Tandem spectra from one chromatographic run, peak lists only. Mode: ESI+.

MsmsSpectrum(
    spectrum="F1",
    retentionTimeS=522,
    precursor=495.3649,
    ions=[
    (184.0688,12),
    (260.1268,12),
    (309.0163,12),
    (319.0713,15),
    (355.2841,13),
    (426.2219,13),
    (434.3115,12),
    (450.3333,12),
    (492.3495,11),
    (495.3617,100)
]
)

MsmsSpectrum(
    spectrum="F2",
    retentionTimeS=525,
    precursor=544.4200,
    ions=[
    (227.1290,100),
    (245.1343,38),
    (246.1447,12),
    (265.2460,13),
    (339.2870,76),
    (340.2900,18),
    (428.7610,13),
    (509.3835,17),
    (509.4278,13),
    (510.3861,23)
]
)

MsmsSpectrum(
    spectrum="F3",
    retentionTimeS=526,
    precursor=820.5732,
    ions=[
    (184.0740,100),
    (185.0738,14),
    (577.5146,6),
    (733.5258,8),
    (735.5374,19),
    (736.5601,9),
    (761.5034,6),
    (763.5379,7),
    (817.5229,6),
    (818.5620,16)
]
)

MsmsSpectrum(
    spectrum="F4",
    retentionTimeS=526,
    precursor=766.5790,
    ions=[
    (184.0701,13),
    (474.3786,31),
    (510.3383,14),
    (748.5697,100),
    (749.5776,36),
    (750.5804,17),
    (763.4922,15),
    (764.4938,16),
    (764.5630,45),
    (766.5812,30)
]
)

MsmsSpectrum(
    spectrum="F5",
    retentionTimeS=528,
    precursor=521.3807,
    ions=[
    (197.1032,15),
    (206.1238,13),
    (237.0668,23),
    (249.1878,14),
    (303.1375,11),
    (313.1439,14),
    (349.1980,18),
    (463.3251,13),
    (519.3569,14),
    (521.3776,100)
]
)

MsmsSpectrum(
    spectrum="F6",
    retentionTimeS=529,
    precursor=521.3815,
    ions=[
    (216.1055,12),
    (245.1398,11),
    (349.2054,40),
    (355.2996,13),
    (367.3020,16),
    (416.2860,18),
    (461.3246,33),
    (489.3102,13),
    (519.3572,12),
    (521.3752,100)
]
)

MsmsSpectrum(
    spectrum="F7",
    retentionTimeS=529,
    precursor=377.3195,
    ions=[
    (173.1315,8),
    (197.1315,9),
    (209.1336,9),
    (215.9514,8),
    (251.1798,10),
    (252.1817,21),
    (253.2017,22),
    (279.2117,8),
    (302.1868,9),
    (377.3231,100)
]
)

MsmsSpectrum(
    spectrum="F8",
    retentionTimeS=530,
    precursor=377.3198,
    ions=[
    (182.1145,8),
    (195.1153,10),
    (197.1293,8),
    (213.1623,8),
    (223.1479,8),
    (239.1804,14),
    (251.1780,12),
    (264.2090,11),
    (375.2466,8),
    (377.3167,100)
]
)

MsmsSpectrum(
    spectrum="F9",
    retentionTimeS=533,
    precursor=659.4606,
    ions=[
    (203.1147,33),
    (254.1527,34),
    (367.2495,41),
    (447.2935,61),
    (467.3764,40),
    (505.3385,70),
    (523.4753,35),
    (563.3746,53),
    (563.5030,100),
    (657.5242,37)
]
)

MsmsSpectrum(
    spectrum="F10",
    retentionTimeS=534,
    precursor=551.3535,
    ions=[
    (185.0797,27),
    (186.0839,12),
    (329.1131,9),
    (379.2055,16),
    (437.2165,10),
    (439.2303,52),
    (491.3400,10),
    (534.4568,7),
    (549.3676,13),
    (551.3593,100)
]
)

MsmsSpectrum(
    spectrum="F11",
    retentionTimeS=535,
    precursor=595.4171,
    ions=[
    (209.1294,3),
    (213.1114,3),
    (250.1418,4),
    (255.1202,5),
    (283.1512,13),
    (310.3260,5),
    (313.2707,5),
    (339.1694,4),
    (593.3981,13),
    (595.4147,100)
]
)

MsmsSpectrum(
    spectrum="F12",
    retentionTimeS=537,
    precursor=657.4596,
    ions=[
    (213.1129,41),
    (227.1286,82),
    (231.1189,27),
    (239.2339,36),
    (313.2704,100),
    (383.2065,46),
    (401.2198,37),
    (424.2744,27),
    (483.3714,37),
    (639.4410,25)
]
)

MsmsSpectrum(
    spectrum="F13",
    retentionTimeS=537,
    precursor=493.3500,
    ions=[
    (187.1455,13),
    (237.1042,14),
    (245.2324,20),
    (269.2205,16),
    (313.2777,29),
    (318.1651,21),
    (339.3255,13),
    (417.2565,11),
    (426.3327,14),
    (493.3487,100)
]
)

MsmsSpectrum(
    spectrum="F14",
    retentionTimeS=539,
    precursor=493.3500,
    ions=[
    (210.2132,16),
    (239.2390,20),
    (278.8738,15),
    (313.2724,14),
    (352.2607,15),
    (396.3837,14),
    (422.3365,17),
    (436.2999,23),
    (491.3432,18),
    (493.3526,100)
]
)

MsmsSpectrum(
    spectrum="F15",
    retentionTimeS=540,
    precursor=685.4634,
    ions=[
    (227.1269,5),
    (319.2226,9),
    (339.2890,9),
    (375.2532,14),
    (401.2131,8),
    (502.4127,7),
    (549.4888,30),
    (683.4499,10),
    (683.5317,5),
    (685.4636,100)
]
)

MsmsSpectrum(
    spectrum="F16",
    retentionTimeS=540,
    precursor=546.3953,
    ions=[
    (185.0792,100),
    (186.0379,25),
    (209.0835,27),
    (227.0943,22),
    (313.2658,25),
    (434.2425,75),
    (531.4047,22),
    (543.4266,56),
    (544.3494,30),
    (544.4366,42)
]
)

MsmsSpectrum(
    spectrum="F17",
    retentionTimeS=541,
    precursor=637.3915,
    ions=[
    (193.0871,18),
    (211.0970,100),
    (212.1030,25),
    (309.1481,13),
    (311.2967,13),
    (465.2437,21),
    (525.2558,13),
    (577.3703,20),
    (635.4171,15),
    (637.3870,57)
]
)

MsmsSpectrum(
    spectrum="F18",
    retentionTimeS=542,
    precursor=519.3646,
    ions=[
    (181.0841,22),
    (184.0719,13),
    (220.0968,13),
    (237.1063,20),
    (251.0445,8),
    (256.1417,8),
    (262.1103,20),
    (389.1571,8),
    (406.2572,8),
    (519.3676,100)
]
)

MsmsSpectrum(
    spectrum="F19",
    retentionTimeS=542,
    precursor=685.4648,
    ions=[
    (227.1256,5),
    (229.1404,4),
    (333.2015,3),
    (339.2876,8),
    (389.2258,4),
    (481.3576,3),
    (493.3894,4),
    (502.4120,3),
    (549.4831,3),
    (685.4634,100)
]
)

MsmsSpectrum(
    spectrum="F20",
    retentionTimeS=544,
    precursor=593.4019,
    ions=[
    (279.1138,4),
    (281.1373,3),
    (313.2738,3),
    (431.1390,3),
    (445.1971,5),
    (479.2546,5),
    (543.2652,4),
    (591.3820,16),
    (591.4583,4),
    (593.4008,100)
]
)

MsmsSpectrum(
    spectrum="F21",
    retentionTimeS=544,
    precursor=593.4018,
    ions=[
    (263.1237,8),
    (279.1216,22),
    (313.2761,8),
    (347.1749,9),
    (445.1996,12),
    (479.2570,9),
    (509.3648,8),
    (590.4377,9),
    (591.3866,39),
    (593.4025,100)
]
)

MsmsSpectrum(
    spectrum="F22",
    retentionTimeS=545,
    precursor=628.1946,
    ions=[
    (223.0599,37),
    (225.0431,45),
    (266.1409,39),
    (285.0113,43),
    (286.0089,20),
    (299.0602,40),
    (355.0699,100),
    (356.0730,48),
    (357.0666,24),
    (359.0247,44)
]
)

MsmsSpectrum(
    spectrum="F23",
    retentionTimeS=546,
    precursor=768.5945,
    ions=[
    (280.2642,38),
    (290.2484,44),
    (474.3785,44),
    (570.4893,60),
    (625.5134,34),
    (628.4689,40),
    (748.5672,39),
    (750.5858,100),
    (751.5958,45),
    (768.5950,56)
]
)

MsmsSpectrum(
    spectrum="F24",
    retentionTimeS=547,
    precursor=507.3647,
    ions=[
    (194.9966,4),
    (195.0990,5),
    (210.1308,5),
    (229.1422,8),
    (276.0702,5),
    (309.2051,4),
    (313.2779,12),
    (314.2777,4),
    (339.2761,4),
    (507.3616,100)
]
)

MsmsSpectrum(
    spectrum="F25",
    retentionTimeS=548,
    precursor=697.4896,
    ions=[
    (227.1272,100),
    (397.2249,60),
    (415.2322,41),
    (491.3713,45),
    (509.3780,68),
    (537.4910,34),
    (559.4689,55),
    (657.4464,21),
    (679.4642,20),
    (695.6335,28)
]
)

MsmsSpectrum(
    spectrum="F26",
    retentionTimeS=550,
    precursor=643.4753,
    ions=[
    (227.1262,24),
    (234.1469,100),
    (235.1532,21),
    (262.1432,62),
    (280.1531,94),
    (369.2239,22),
    (387.2354,26),
    (477.3119,34),
    (640.4066,26),
    (641.4368,21)
]
)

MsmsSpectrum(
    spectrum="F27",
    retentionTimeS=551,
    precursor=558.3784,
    ions=[
    (197.0815,39),
    (198.0843,17),
    (334.1276,28),
    (386.2378,15),
    (388.2404,18),
    (446.2482,68),
    (447.2585,26),
    (448.2683,15),
    (500.3666,27),
    (558.3770,100)
]
)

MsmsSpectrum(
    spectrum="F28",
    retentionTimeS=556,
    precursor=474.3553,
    ions=[
    (191.1433,4),
    (317.2434,14),
    (318.2473,4),
    (319.2555,3),
    (333.2775,5),
    (362.2303,40),
    (362.3563,5),
    (363.2301,6),
    (472.3351,4),
    (474.3538,100)
]
)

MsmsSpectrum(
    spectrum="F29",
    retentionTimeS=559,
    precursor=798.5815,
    ions=[
    (184.0731,100),
    (279.1629,14),
    (391.2862,15),
    (413.2657,69),
    (474.3763,9),
    (563.5026,10),
    (748.5703,28),
    (749.5775,15),
    (795.6124,8),
    (798.5741,15)
]
)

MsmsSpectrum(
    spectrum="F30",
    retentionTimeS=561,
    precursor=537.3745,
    ions=[
    (190.1238,6),
    (203.1330,6),
    (217.9552,8),
    (225.1068,21),
    (227.1980,5),
    (236.1237,10),
    (282.2737,8),
    (313.2731,13),
    (413.1502,5),
    (537.3760,100)
]
)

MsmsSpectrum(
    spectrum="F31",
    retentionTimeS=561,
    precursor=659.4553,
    ions=[
    (227.1258,45),
    (239.2398,18),
    (313.2732,23),
    (385.2200,21),
    (386.2179,19),
    (465.3367,17),
    (483.3682,21),
    (599.4391,38),
    (623.4444,21),
    (659.4535,100)
]
)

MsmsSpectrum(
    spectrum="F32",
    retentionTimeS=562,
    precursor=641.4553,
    ions=[
    (235.1321,47),
    (263.1290,62),
    (281.1399,22),
    (313.2751,23),
    (317.1884,33),
    (318.1970,19),
    (339.2848,27),
    (477.3208,100),
    (478.3287,32),
    (641.4468,40)
]
)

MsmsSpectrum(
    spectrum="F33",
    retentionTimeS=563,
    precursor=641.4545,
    ions=[
    (235.1340,20),
    (263.1262,18),
    (281.1378,23),
    (313.2757,11),
    (339.2857,19),
    (365.1959,11),
    (466.3564,10),
    (477.3165,100),
    (478.3261,32),
    (641.4450,15)
]
)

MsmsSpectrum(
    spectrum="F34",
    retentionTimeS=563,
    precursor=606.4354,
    ions=[
    (190.1245,30),
    (235.1312,43),
    (258.1474,100),
    (276.1599,99),
    (322.1647,46),
    (323.1695,44),
    (336.1786,72),
    (434.2890,88),
    (494.3077,47),
    (606.4337,85)
]
)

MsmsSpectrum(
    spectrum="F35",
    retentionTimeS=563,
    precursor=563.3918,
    ions=[
    (225.1084,14),
    (263.1257,2),
    (281.1335,3),
    (282.2786,12),
    (309.3268,2),
    (310.3093,11),
    (339.2871,5),
    (340.2923,3),
    (560.5189,2),
    (563.3902,100)
]
)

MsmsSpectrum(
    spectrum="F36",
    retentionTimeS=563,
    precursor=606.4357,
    ions=[
    (217.1253,37),
    (235.1315,35),
    (258.1500,40),
    (276.1591,100),
    (277.1594,18),
    (322.1629,57),
    (336.1800,99),
    (434.2910,46),
    (435.2915,20),
    (606.4331,45)
]
)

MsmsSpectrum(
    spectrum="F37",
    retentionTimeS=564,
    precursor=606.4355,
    ions=[
    (217.1196,25),
    (258.1480,67),
    (276.1583,100),
    (277.1599,18),
    (322.1652,76),
    (336.1829,62),
    (364.1739,36),
    (382.1858,16),
    (434.2872,50),
    (606.4328,41)
]
)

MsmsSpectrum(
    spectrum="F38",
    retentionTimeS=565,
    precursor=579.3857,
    ions=[
    (199.0913,4),
    (281.1710,15),
    (282.1690,4),
    (313.2692,5),
    (465.2707,5),
    (467.2652,16),
    (576.5526,8),
    (577.3738,13),
    (577.5138,4),
    (579.3840,100)
]
)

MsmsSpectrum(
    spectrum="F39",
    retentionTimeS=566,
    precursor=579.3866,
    ions=[
    (252.1933,4),
    (283.2640,4),
    (295.1596,4),
    (311.2585,5),
    (465.2657,7),
    (467.2548,14),
    (469.2549,5),
    (523.3331,8),
    (577.3721,16),
    (579.3839,100)
]
)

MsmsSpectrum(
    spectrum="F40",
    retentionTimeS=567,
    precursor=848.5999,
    ions=[
    (184.0727,100),
    (263.1328,6),
    (353.2699,6),
    (589.4761,10),
    (808.0017,62),
    (808.9972,16),
    (814.5775,10),
    (845.5856,15),
    (846.5251,28),
    (848.5905,46)
]
)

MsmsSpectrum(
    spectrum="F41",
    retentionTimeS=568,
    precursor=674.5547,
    ions=[
    (227.1263,47),
    (229.1437,23),
    (313.2720,88),
    (399.2390,21),
    (467.3720,100),
    (468.3773,28),
    (507.4004,70),
    (508.4084,32),
    (537.4876,91),
    (671.4909,26)
]
)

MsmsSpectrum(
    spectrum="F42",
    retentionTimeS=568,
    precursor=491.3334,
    ions=[
    (230.9292,8),
    (239.0272,10),
    (259.2105,9),
    (266.0778,12),
    (267.0846,9),
    (379.2058,68),
    (408.7858,11),
    (417.2512,8),
    (473.3362,8),
    (491.3338,100)
]
)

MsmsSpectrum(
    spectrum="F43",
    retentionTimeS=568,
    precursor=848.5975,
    ions=[
    (184.0736,58),
    (185.0770,14),
    (506.3521,9),
    (807.9982,100),
    (809.0049,11),
    (814.5848,10),
    (845.5820,12),
    (846.5512,26),
    (846.6335,8),
    (848.5980,46)
]
)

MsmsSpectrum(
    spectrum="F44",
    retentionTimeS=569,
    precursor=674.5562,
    ions=[
    (227.1268,23),
    (229.1451,21),
    (313.2728,60),
    (467.3722,83),
    (468.3758,23),
    (483.3679,19),
    (507.4049,100),
    (508.4056,42),
    (537.4894,48),
    (671.4854,20)
]
)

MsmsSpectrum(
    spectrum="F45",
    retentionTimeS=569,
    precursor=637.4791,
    ions=[
    (223.1439,79),
    (251.1381,33),
    (269.1501,100),
    (353.2059,74),
    (363.2608,34),
    (381.2759,87),
    (423.2834,44),
    (441.2907,42),
    (465.3330,49),
    (635.4492,85)
]
)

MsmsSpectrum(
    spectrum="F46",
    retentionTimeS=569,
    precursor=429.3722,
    ions=[
    (177.1304,12),
    (201.1376,14),
    (230.9340,17),
    (239.1816,25),
    (246.9518,12),
    (257.1986,17),
    (319.0358,14),
    (359.2340,14),
    (411.3627,58),
    (429.3688,100)
]
)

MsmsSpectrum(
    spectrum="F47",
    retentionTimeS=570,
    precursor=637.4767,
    ions=[
    (223.1454,39),
    (251.1388,30),
    (269.1489,62),
    (353.2114,38),
    (363.2571,39),
    (381.2744,100),
    (441.2960,52),
    (465.3324,35),
    (525.3510,31),
    (553.4217,33)
]
)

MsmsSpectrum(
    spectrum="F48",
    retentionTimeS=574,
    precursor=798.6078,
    ions=[
    (184.0719,20),
    (474.3752,23),
    (628.4796,5),
    (746.5491,6),
    (748.5675,17),
    (749.5727,11),
    (766.5814,55),
    (767.5848,28),
    (768.5921,7),
    (798.6080,100)
]
)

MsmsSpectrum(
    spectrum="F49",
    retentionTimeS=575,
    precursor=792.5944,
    ions=[
    (500.3930,21),
    (528.3498,22),
    (563.4922,21),
    (654.4855,24),
    (687.5265,26),
    (774.5818,31),
    (776.5798,22),
    (789.5068,22),
    (789.5426,36),
    (792.5972,100)
]
)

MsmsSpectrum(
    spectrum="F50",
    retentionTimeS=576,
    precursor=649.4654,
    ions=[
    (279.2372,6),
    (339.2894,8),
    (351.2966,9),
    (365.2328,7),
    (393.2262,6),
    (477.3547,15),
    (489.3502,7),
    (646.4618,6),
    (647.4872,32),
    (649.4617,100)
]
)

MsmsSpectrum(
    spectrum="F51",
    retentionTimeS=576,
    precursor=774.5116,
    ions=[
    (184.0721,19),
    (321.1772,5),
    (334.1638,13),
    (714.4129,5),
    (714.4878,15),
    (758.5807,9),
    (759.5937,6),
    (771.5005,4),
    (772.5872,9),
    (774.5097,100)
]
)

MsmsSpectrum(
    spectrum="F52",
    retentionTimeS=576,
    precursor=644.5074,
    ions=[
    (229.1437,36),
    (285.2449,31),
    (313.2757,81),
    (371.2452,100),
    (374.2329,29),
    (389.2277,42),
    (455.3750,93),
    (456.3758,30),
    (467.3766,49),
    (609.4818,29)
]
)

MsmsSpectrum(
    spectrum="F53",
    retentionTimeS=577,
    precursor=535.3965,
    ions=[
    (195.0959,7),
    (195.1352,9),
    (251.1243,12),
    (255.1530,11),
    (281.2978,10),
    (282.2769,23),
    (287.1973,8),
    (331.2660,7),
    (377.3183,8),
    (535.3975,100)
]
)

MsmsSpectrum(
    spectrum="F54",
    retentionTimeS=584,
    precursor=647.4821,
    ions=[
    (268.2684,6),
    (305.1650,6),
    (339.2944,6),
    (365.2263,7),
    (509.4566,6),
    (537.3629,8),
    (629.4819,9),
    (644.4573,15),
    (645.4687,28),
    (647.4852,100)
]
)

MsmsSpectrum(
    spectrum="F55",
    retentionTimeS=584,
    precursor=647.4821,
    ions=[
    (353.2711,6),
    (391.2077,15),
    (391.2396,13),
    (467.3781,10),
    (475.3400,12),
    (476.3435,7),
    (489.3527,10),
    (644.4510,8),
    (645.4691,17),
    (647.4807,100)
]
)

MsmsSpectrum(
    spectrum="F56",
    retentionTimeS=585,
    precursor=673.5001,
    ions=[
    (313.2752,11),
    (369.2200,6),
    (455.3816,8),
    (480.3394,9),
    (497.3815,11),
    (498.3852,5),
    (535.4784,9),
    (670.4709,6),
    (671.4850,75),
    (673.5025,100)
]
)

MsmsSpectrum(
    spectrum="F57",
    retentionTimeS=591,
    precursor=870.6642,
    ions=[
    (227.1278,100),
    (399.2349,78),
    (453.2840,57),
    (493.3898,57),
    (509.3837,96),
    (547.4333,44),
    (615.4914,27),
    (663.4875,54),
    (664.4730,30),
    (813.5627,44)
]
)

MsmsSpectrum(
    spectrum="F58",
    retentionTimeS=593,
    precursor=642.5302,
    ions=[
    (239.2467,8),
    (293.2093,100),
    (294.2109,17),
    (313.2743,50),
    (333.2058,9),
    (367.2446,16),
    (383.2419,7),
    (467.3711,16),
    (605.4773,6),
    (606.4733,7)
]
)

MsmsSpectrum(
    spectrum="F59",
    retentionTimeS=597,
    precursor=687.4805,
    ions=[
    (277.2131,6),
    (405.2245,9),
    (494.3912,5),
    (515.3728,21),
    (516.3782,5),
    (549.4854,26),
    (550.4861,4),
    (551.5062,14),
    (685.5031,5),
    (687.4802,100)
]
)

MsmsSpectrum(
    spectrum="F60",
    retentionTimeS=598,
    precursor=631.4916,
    ions=[
    (183.0319,8),
    (265.1879,10),
    (275.2028,21),
    (277.2617,8),
    (293.2091,100),
    (294.2114,25),
    (339.2945,18),
    (340.3029,8),
    (629.4742,9),
    (631.4913,43)
]
)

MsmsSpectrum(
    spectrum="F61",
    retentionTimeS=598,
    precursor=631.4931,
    ions=[
    (227.1279,6),
    (265.1928,8),
    (275.2005,27),
    (293.2108,100),
    (294.2141,16),
    (295.2229,6),
    (351.2508,8),
    (459.3862,7),
    (515.4135,9),
    (631.4912,25)
]
)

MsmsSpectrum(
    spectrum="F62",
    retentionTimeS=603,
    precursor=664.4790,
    ions=[
    (293.2058,12),
    (339.2875,12),
    (351.2958,16),
    (352.2837,12),
    (369.3110,24),
    (440.2266,20),
    (492.3314,18),
    (552.3529,82),
    (553.3536,31),
    (664.4797,100)
]
)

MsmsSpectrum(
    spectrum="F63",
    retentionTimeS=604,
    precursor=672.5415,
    ions=[
    (195.0623,36),
    (263.0411,31),
    (313.2740,100),
    (333.2051,67),
    (334.2071,33),
    (339.2922,46),
    (467.3758,81),
    (468.3767,41),
    (511.3961,60),
    (519.3713,31)
]
)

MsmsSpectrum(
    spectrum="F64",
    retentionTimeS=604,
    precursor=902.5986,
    ions=[
    (342.1835,4),
    (406.1869,4),
    (842.5688,14),
    (843.5721,8),
    (898.6277,4),
    (899.5968,8),
    (899.6738,4),
    (900.5859,19),
    (900.6588,6),
    (902.5969,100)
]
)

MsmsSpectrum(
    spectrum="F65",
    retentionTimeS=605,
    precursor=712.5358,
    ions=[
    (413.2515,100),
    (424.2704,53),
    (493.3854,56),
    (494.3955,24),
    (523.4010,49),
    (524.4044,26),
    (551.5043,53),
    (573.4902,42),
    (663.4828,19),
    (671.4565,31)
]
)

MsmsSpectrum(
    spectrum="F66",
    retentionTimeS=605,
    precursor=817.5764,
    ions=[
    (281.1018,6),
    (283.1184,8),
    (283.2635,19),
    (293.2100,5),
    (369.2287,5),
    (467.3736,6),
    (756.5385,6),
    (814.5469,11),
    (815.5564,24),
    (817.5759,100)
]
)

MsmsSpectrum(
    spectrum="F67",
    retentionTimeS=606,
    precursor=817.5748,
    ions=[
    (283.1188,14),
    (283.2613,18),
    (325.1249,5),
    (453.3581,8),
    (756.5427,11),
    (757.5398,5),
    (813.5522,5),
    (814.5490,12),
    (815.5641,27),
    (817.5732,100)
]
)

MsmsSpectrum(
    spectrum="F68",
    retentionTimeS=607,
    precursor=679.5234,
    ions=[
    (307.2022,22),
    (335.1935,51),
    (391.2571,100),
    (409.2698,28),
    (437.3307,22),
    (465.3307,74),
    (521.3943,33),
    (537.4883,42),
    (595.4601,26),
    (679.5218,49)
]
)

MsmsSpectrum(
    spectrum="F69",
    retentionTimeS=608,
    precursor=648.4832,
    ions=[
    (177.0875,54),
    (193.1198,34),
    (286.1437,100),
    (304.1538,46),
    (309.2018,35),
    (332.2288,23),
    (337.2352,32),
    (378.2276,96),
    (490.3495,28),
    (648.4799,33)
]
)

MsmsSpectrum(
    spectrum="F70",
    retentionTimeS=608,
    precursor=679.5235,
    ions=[
    (279.1364,36),
    (335.1973,100),
    (353.2097,43),
    (391.2557,71),
    (465.3279,57),
    (521.3921,30),
    (537.4845,33),
    (595.4670,71),
    (677.4963,33),
    (679.5280,35)
]
)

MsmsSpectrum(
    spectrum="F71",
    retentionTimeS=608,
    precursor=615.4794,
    ions=[
    (177.0888,100),
    (193.1199,80),
    (194.1235,10),
    (241.0717,8),
    (309.2049,43),
    (310.2039,8),
    (337.2354,63),
    (469.3499,32),
    (470.3467,12),
    (497.3763,12)
]
)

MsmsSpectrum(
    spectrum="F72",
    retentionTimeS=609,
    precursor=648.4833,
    ions=[
    (190.1217,33),
    (193.1176,42),
    (265.1761,30),
    (286.1429,100),
    (304.1544,41),
    (322.1625,29),
    (360.2195,32),
    (378.2275,75),
    (379.2279,37),
    (406.2238,47)
]
)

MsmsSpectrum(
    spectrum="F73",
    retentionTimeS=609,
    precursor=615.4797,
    ions=[
    (177.0885,100),
    (178.0901,15),
    (193.1194,46),
    (194.1239,10),
    (195.0644,11),
    (309.2014,40),
    (337.2334,42),
    (338.2372,18),
    (469.3503,27),
    (470.3544,10)
]
)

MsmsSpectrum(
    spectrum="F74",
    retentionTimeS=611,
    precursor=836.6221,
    ions=[
    (293.2126,38),
    (479.3737,16),
    (509.3845,18),
    (537.3392,21),
    (631.4940,19),
    (632.4933,10),
    (661.5087,11),
    (801.5864,11),
    (833.6089,100),
    (834.6122,94)
]
)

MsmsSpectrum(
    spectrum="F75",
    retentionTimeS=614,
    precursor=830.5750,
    ions=[
    (277.2140,6),
    (334.1612,7),
    (335.1706,7),
    (383.2430,11),
    (467.3736,22),
    (468.3725,8),
    (770.5518,9),
    (827.5919,11),
    (828.5575,17),
    (830.5801,100)
]
)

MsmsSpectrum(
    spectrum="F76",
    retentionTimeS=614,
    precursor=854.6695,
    ions=[
    (383.2423,32),
    (437.2885,35),
    (491.3796,11),
    (493.3887,80),
    (494.3912,26),
    (505.3519,17),
    (547.4320,19),
    (548.4430,11),
    (851.6564,100),
    (852.6624,60)
]
)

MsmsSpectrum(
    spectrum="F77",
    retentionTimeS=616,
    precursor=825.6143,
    ions=[
    (283.1188,12),
    (306.1701,12),
    (332.1502,15),
    (334.1643,100),
    (335.1642,12),
    (352.1716,15),
    (383.2451,16),
    (467.3706,21),
    (480.3329,19),
    (823.5623,25)
]
)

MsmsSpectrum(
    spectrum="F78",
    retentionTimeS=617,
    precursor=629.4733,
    ions=[
    (213.0727,3),
    (243.2128,2),
    (265.1940,2),
    (268.1250,2),
    (293.1978,2),
    (300.0714,2),
    (315.1902,2),
    (317.2091,3),
    (355.0679,3),
    (629.4764,100)
]
)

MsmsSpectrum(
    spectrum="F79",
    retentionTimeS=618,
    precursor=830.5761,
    ions=[
    (297.1323,3),
    (334.1630,5),
    (352.1771,3),
    (467.3749,3),
    (768.5405,3),
    (770.5467,11),
    (771.5559,4),
    (827.5955,3),
    (828.5616,9),
    (830.5753,100)
]
)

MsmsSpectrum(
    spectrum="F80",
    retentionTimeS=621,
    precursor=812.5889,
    ions=[
    (254.1012,74),
    (291.1956,38),
    (339.2877,40),
    (426.2491,55),
    (538.3676,100),
    (577.5167,48),
    (578.5112,56),
    (752.5671,85),
    (753.5804,38),
    (812.5795,42)
]
)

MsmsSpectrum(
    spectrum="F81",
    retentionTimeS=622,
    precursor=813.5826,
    ions=[
    (254.1052,7),
    (313.2808,11),
    (366.2279,10),
    (577.5234,8),
    (580.4242,8),
    (653.4506,9),
    (655.4960,7),
    (752.5756,9),
    (811.5720,14),
    (813.5864,100)
]
)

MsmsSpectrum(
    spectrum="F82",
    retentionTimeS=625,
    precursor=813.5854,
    ions=[
    (227.0882,7),
    (293.2085,10),
    (467.3672,6),
    (531.3322,11),
    (575.5015,6),
    (577.5208,15),
    (592.5140,6),
    (644.4648,6),
    (811.5689,30),
    (813.5793,100)
]
)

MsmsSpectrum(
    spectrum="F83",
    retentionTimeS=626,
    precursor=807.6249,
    ions=[
    (284.2644,8),
    (293.2107,28),
    (479.3715,21),
    (480.3777,8),
    (495.3689,9),
    (631.4905,11),
    (803.5746,7),
    (805.5695,12),
    (805.6143,9),
    (807.6304,100)
]
)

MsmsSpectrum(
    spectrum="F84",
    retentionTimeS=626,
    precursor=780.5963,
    ions=[
    (293.2102,100),
    (308.1511,28),
    (453.3603,71),
    (454.3610,24),
    (467.3720,17),
    (507.3310,38),
    (605.4724,39),
    (693.9918,24),
    (777.5330,26),
    (778.5342,20)
]
)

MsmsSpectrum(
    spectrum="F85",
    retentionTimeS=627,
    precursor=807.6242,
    ions=[
    (283.2636,6),
    (293.2107,31),
    (310.2789,6),
    (479.3720,14),
    (480.3712,6),
    (507.3335,14),
    (519.3584,5),
    (631.4958,12),
    (804.5543,7),
    (807.6298,100)
]
)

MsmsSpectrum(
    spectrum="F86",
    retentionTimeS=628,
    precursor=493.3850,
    ions=[
    (223.1373,7),
    (231.1570,4),
    (269.1351,43),
    (381.2617,100),
    (382.2637,24),
    (383.2733,6),
    (464.3608,4),
    (490.3186,4),
    (491.1970,4),
    (493.3830,94)
]
)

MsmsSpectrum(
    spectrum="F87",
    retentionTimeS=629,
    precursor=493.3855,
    ions=[
    (223.1698,3),
    (235.0809,2),
    (269.1337,41),
    (270.1440,2),
    (311.2919,3),
    (381.2603,87),
    (382.2645,21),
    (383.2658,4),
    (388.1563,3),
    (493.3866,100)
]
)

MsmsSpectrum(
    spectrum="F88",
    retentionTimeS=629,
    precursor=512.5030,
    ions=[
    (228.2327,61),
    (266.2817,100),
    (284.2947,74),
    (285.3001,17),
    (422.4872,16),
    (476.4772,18),
    (483.3751,28),
    (494.4946,75),
    (495.5022,42),
    (510.4985,19)
]
)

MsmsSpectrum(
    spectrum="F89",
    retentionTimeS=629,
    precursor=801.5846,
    ions=[
    (283.2640,38),
    (284.2607,5),
    (309.2795,55),
    (310.2832,17),
    (335.2156,6),
    (545.3457,8),
    (767.5800,6),
    (798.6031,9),
    (799.5652,29),
    (801.5825,100)
]
)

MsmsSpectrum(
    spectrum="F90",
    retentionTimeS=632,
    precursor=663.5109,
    ions=[
    (351.2529,6),
    (351.3004,9),
    (352.2811,8),
    (547.3801,5),
    (548.3826,5),
    (603.4634,7),
    (660.5121,27),
    (661.4678,8),
    (661.5129,10),
    (663.5154,100)
]
)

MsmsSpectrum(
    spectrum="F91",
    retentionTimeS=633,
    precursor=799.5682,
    ions=[
    (293.2089,4),
    (467.3683,3),
    (468.3781,4),
    (489.3519,4),
    (543.3281,7),
    (545.3375,3),
    (627.4553,6),
    (766.5793,3),
    (797.5638,3),
    (799.5671,100)
]
)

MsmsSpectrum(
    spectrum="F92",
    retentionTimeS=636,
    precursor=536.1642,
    ions=[
    (239.0896,13),
    (281.0525,32),
    (299.0624,100),
    (300.0576,31),
    (301.0637,11),
    (326.9612,13),
    (344.9769,38),
    (345.9771,15),
    (359.0305,24),
    (415.0388,31)
]
)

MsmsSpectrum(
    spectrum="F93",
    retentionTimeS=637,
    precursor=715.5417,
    ions=[
    (225.0892,4),
    (239.2366,3),
    (251.1080,4),
    (265.2538,3),
    (551.5061,3),
    (577.5168,100),
    (578.5217,19),
    (657.5040,8),
    (658.5125,4),
    (713.4653,18)
]
)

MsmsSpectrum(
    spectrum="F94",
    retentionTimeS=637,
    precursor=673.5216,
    ions=[
    (177.0886,96),
    (178.0945,14),
    (193.1182,72),
    (265.1769,51),
    (337.2349,100),
    (338.2355,10),
    (339.2351,8),
    (353.2628,8),
    (425.3208,14),
    (497.3776,23)
]
)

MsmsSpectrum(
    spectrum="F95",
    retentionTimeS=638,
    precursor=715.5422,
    ions=[
    (239.2401,3),
    (253.2516,2),
    (265.2491,4),
    (294.2787,2),
    (551.5049,3),
    (577.5178,100),
    (578.5220,26),
    (657.4992,10),
    (658.5057,4),
    (713.4660,24)
]
)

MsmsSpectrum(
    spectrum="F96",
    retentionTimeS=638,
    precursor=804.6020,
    ions=[
    (278.2184,21),
    (283.2685,20),
    (293.2145,37),
    (493.3862,21),
    (521.3435,42),
    (631.4907,35),
    (800.5706,64),
    (801.5918,100),
    (802.5869,64),
    (804.6039,29)
]
)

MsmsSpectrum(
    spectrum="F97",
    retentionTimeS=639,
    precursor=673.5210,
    ions=[
    (177.0870,100),
    (193.1174,47),
    (265.1746,43),
    (266.1830,13),
    (337.2327,89),
    (338.2361,13),
    (425.3266,10),
    (497.3783,26),
    (670.5054,10),
    (671.5095,13)
]
)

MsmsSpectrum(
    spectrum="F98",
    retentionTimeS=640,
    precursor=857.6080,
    ions=[
    (275.0893,4),
    (277.1046,4),
    (293.1000,5),
    (309.0921,4),
    (311.1117,33),
    (367.1687,5),
    (495.4035,9),
    (577.3496,5),
    (855.5943,16),
    (857.6135,100)
]
)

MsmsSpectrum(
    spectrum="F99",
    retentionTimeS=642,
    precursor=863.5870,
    ions=[
    (311.1143,22),
    (327.2290,6),
    (691.4412,6),
    (803.5553,11),
    (804.5576,9),
    (859.6164,13),
    (860.6168,16),
    (861.5681,20),
    (861.6348,36),
    (863.5890,100)
]
)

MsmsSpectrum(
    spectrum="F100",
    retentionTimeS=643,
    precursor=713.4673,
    ions=[
    (277.1268,7),
    (551.5010,13),
    (573.4814,24),
    (577.5164,23),
    (591.5180,8),
    (657.5048,13),
    (672.4485,7),
    (710.5668,12),
    (711.5674,9),
    (713.4662,100)
]
)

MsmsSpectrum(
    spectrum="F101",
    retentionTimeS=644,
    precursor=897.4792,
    ions=[
    (415.1748,35),
    (416.1764,9),
    (471.2378,11),
    (563.2220,100),
    (564.2353,30),
    (565.2391,7),
    (619.2916,73),
    (620.3014,22),
    (675.3486,60),
    (676.3626,22)
]
)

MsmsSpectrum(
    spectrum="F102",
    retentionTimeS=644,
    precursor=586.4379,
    ions=[
    (362.1783,5),
    (418.2535,23),
    (419.2519,9),
    (473.9751,3),
    (474.3125,100),
    (475.3172,30),
    (476.3097,4),
    (530.3758,15),
    (531.3832,10),
    (586.4376,4)
]
)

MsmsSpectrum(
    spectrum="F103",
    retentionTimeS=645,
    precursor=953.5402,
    ions=[
    (415.1724,14),
    (563.2255,100),
    (564.2303,24),
    (565.2371,12),
    (619.2873,59),
    (620.2925,17),
    (675.3534,31),
    (711.3005,10),
    (731.4127,50),
    (732.4210,19)
]
)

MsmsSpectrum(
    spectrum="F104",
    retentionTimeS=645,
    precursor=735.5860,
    ions=[
    (279.1320,13),
    (391.2578,100),
    (392.2622,19),
    (393.2628,13),
    (409.2662,14),
    (521.3898,32),
    (577.4681,8),
    (651.5293,22),
    (652.5274,9),
    (735.5955,12)
]
)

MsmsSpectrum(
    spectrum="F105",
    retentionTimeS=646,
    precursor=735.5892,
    ions=[
    (279.1299,35),
    (391.2558,100),
    (409.2711,22),
    (521.3915,24),
    (539.4072,27),
    (593.3976,15),
    (623.4632,22),
    (652.5334,14),
    (732.4201,16),
    (735.5862,32)
]
)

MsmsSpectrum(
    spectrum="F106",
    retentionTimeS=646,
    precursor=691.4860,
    ions=[
    (169.9935,14),
    (327.0753,33),
    (439.1991,42),
    (453.2145,44),
    (551.5013,100),
    (552.5018,51),
    (565.3434,70),
    (579.3657,26),
    (580.3719,23),
    (691.4841,86)
]
)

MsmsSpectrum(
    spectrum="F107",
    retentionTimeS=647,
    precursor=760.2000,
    ions=[
    (223.0609,90),
    (225.0432,30),
    (281.0509,25),
    (300.0650,24),
    (355.0692,84),
    (371.0973,24),
    (508.3908,23),
    (756.5280,27),
    (757.5596,100),
    (758.5637,31)
]
)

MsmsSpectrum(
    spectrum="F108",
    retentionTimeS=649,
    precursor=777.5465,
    ions=[
    (227.1281,10),
    (267.0862,11),
    (279.2337,15),
    (285.0941,18),
    (523.3644,9),
    (663.4169,10),
    (665.4186,10),
    (717.5233,10),
    (775.5339,37),
    (777.5509,100)
]
)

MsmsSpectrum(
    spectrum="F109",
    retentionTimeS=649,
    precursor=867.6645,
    ions=[
    (316.1500,20),
    (334.1641,9),
    (344.1490,9),
    (362.1573,100),
    (363.1664,19),
    (380.1680,39),
    (381.1688,20),
    (436.2366,18),
    (863.6018,16),
    (865.6776,23)
]
)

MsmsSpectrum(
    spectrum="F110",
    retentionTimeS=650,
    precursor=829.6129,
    ions=[
    (309.2823,3),
    (531.3623,13),
    (545.3307,5),
    (547.3519,4),
    (641.5238,5),
    (811.6119,3),
    (825.5840,7),
    (826.6202,4),
    (827.6010,69),
    (829.6122,100)
]
)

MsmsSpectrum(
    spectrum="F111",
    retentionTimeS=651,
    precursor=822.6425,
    ions=[
    (227.1272,95),
    (279.2314,55),
    (339.2903,44),
    (507.3648,68),
    (509.3858,100),
    (523.3720,71),
    (601.5224,42),
    (617.5115,45),
    (618.5175,51),
    (762.5109,40)
]
)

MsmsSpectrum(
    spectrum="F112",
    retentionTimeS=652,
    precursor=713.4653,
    ions=[
    (551.5016,11),
    (552.5137,4),
    (573.4822,10),
    (577.5198,7),
    (591.5446,4),
    (671.4713,5),
    (692.4802,4),
    (710.5552,4),
    (711.5410,5),
    (713.4672,100)
]
)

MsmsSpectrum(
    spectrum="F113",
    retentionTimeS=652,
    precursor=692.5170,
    ions=[
    (225.2209,17),
    (239.2403,15),
    (439.2018,15),
    (453.2216,59),
    (454.2284,17),
    (551.5042,100),
    (552.5073,47),
    (565.3422,49),
    (689.5286,14),
    (690.5243,14)
]
)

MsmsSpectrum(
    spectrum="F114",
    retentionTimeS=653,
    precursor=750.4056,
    ions=[
    (565.3420,5),
    (691.4869,11),
    (692.4835,4),
    (709.3802,100),
    (710.3801,36),
    (711.3783,57),
    (712.3796,14),
    (713.3911,4),
    (734.5958,2),
    (748.4874,3)
]
)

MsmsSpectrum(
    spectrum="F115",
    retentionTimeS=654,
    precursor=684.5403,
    ions=[
    (175.0358,8),
    (221.0440,27),
    (239.0540,100),
    (240.0587,8),
    (247.1635,9),
    (295.1164,12),
    (313.1238,10),
    (349.2822,19),
    (589.4716,10),
    (681.5606,8)
]
)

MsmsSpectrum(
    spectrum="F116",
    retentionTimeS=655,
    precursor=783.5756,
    ions=[
    (272.1217,8),
    (290.1363,30),
    (309.2780,21),
    (310.2810,7),
    (336.1420,49),
    (339.2846,8),
    (464.3521,8),
    (467.3697,10),
    (781.5974,14),
    (783.5733,100)
]
)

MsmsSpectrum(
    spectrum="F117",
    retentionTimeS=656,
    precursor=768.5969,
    ions=[
    (278.1398,76),
    (294.1314,60),
    (322.1297,71),
    (350.1958,41),
    (351.1967,36),
    (424.2660,85),
    (480.3294,100),
    (481.3255,32),
    (603.5337,53),
    (766.5208,31)
]
)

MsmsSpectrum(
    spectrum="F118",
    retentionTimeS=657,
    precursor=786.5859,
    ions=[
    (277.2194,3),
    (309.2750,9),
    (319.2227,3),
    (336.1372,3),
    (487.3315,2),
    (491.3751,2),
    (674.4517,3),
    (783.5712,7),
    (784.5739,19),
    (786.5838,100)
]
)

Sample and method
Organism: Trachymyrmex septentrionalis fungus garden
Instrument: maXis
Study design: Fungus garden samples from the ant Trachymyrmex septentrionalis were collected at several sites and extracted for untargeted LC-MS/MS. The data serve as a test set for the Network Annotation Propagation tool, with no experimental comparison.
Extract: dichloromethane/methanol
Method: C18 reversed phase, ESI, maXis Q-TOF
Material: fungus garden
Title: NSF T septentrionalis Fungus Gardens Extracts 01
